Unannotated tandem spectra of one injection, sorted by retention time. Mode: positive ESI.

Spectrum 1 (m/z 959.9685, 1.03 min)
1) 959.965:999
2) 723.931:48
3) 893.543:43
4) 909.554:43
5) 629.349:42
6) 814.237:42
7) 775.979:41
8) 858.615:40
9) 769.814:39
10) 880.596:39
11) 862.089:37
12) 867.034:36
13) 763.356:35
14) 481.420:35

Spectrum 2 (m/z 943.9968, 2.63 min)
1) 943.990:999
2) 791.659:83
3) 766.162:80
4) 769.996:80
5) 787.151:75
6) 941.530:72
7) 862.836:71
8) 664.777:69
9) 783.754:69
10) 695.122:67
11) 935.676:67
12) 941.237:67
13) 586.136:66
14) 295.132:64

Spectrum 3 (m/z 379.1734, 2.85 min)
1) 379.173:999
2) 377.156:951
3) 333.123:305
4) 205.083:263
5) 223.098:188
6) 361.163:181
7) 305.133:176
8) 151.073:170
9) 300.278:169
10) 193.089:165
11) 261.110:163
12) 303.116:156
13) 318.178:156
14) 359.205:151

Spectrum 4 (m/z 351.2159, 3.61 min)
1) 351.212:999
2) 349.197:447
3) 191.103:280
4) 207.099:241
5) 263.125:214
6) 222.124:197
7) 314.190:175
8) 315.191:170
9) 275.197:168
10) 261.104:154
11) 333.200:152
12) 189.096:150
13) 153.072:141
14) 312.942:133

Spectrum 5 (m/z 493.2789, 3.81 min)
1) 493.278:999
2) 393.195:39
3) 415.179:29
4) 239.061:29
5) 491.261:29
6) 333.238:28
7) 213.100:26
8) 331.012:23
9) 281.143:23
10) 384.030:23
11) 340.172:22
12) 253.047:22
13) 341.767:22
14) 457.734:22

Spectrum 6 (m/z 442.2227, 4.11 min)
1) 442.221:999
2) 260.125:640
3) 288.120:454
4) 320.145:441
5) 244.096:366
6) 302.134:323
7) 261.126:203
8) 163.065:152
9) 289.125:149
10) 146.058:133
11) 253.059:129
12) 207.079:127
13) 208.097:111
14) 223.912:111

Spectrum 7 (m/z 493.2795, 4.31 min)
1) 493.274:999
2) 491.250:166
3) 359.219:123
4) 202.118:105
5) 426.278:96
6) 287.161:78
7) 491.161:78
8) 219.108:73
9) 334.137:67
10) 428.921:67
11) 448.923:67
12) 451.237:67
13) 344.284:66
14) 242.926:65

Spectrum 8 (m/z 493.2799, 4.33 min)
1) 493.277:999
2) 359.216:247
3) 475.260:171
4) 202.118:164
5) 339.156:153
6) 209.085:133
7) 321.149:107
8) 220.110:103
9) 476.260:101
10) 393.186:100
11) 305.045:94
12) 255.121:89
13) 427.911:88
14) 234.083:86

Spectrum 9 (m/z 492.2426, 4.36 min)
1) 492.236:999
2) 287.165:272
3) 490.223:245
4) 473.261:133
5) 258.116:122
6) 298.992:122
7) 311.103:122
8) 111.083:118
9) 399.237:114
10) 235.110:112
11) 427.257:112
12) 393.294:110
13) 239.091:108
14) 285.054:106

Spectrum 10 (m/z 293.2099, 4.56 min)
1) 293.208:999
2) 193.084:772
3) 291.200:392
4) 255.175:329
5) 274.189:171
6) 237.165:161
7) 273.184:135
8) 183.119:120
9) 91.055:112
10) 275.201:102
11) 160.138:98
12) 155.086:90
13) 199.151:90
14) 187.112:89

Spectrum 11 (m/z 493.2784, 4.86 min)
1) 493.277:999
2) 359.218:261
3) 157.047:164
4) 360.218:89
5) 476.262:89
6) 357.205:80
7) 288.923:72
8) 472.232:66
9) 379.352:63
10) 490.236:58
11) 491.258:58
12) 491.305:58
13) 478.825:55
14) 177.115:53

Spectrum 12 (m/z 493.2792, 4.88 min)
1) 493.278:999
2) 359.218:282
3) 475.264:152
4) 491.253:115
5) 360.223:94
6) 357.203:79
7) 430.683:72
8) 366.887:57
9) 270.158:53
10) 306.291:53
11) 373.932:53
12) 397.315:51
13) 426.217:51
14) 490.256:50

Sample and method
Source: Cyanobacteria
Instrument: maXis
Preparation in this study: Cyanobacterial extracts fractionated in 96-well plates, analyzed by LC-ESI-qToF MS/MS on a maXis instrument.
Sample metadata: method: LC-ESI-qToF MS/MS, maXis
Study: Cyanobacteria
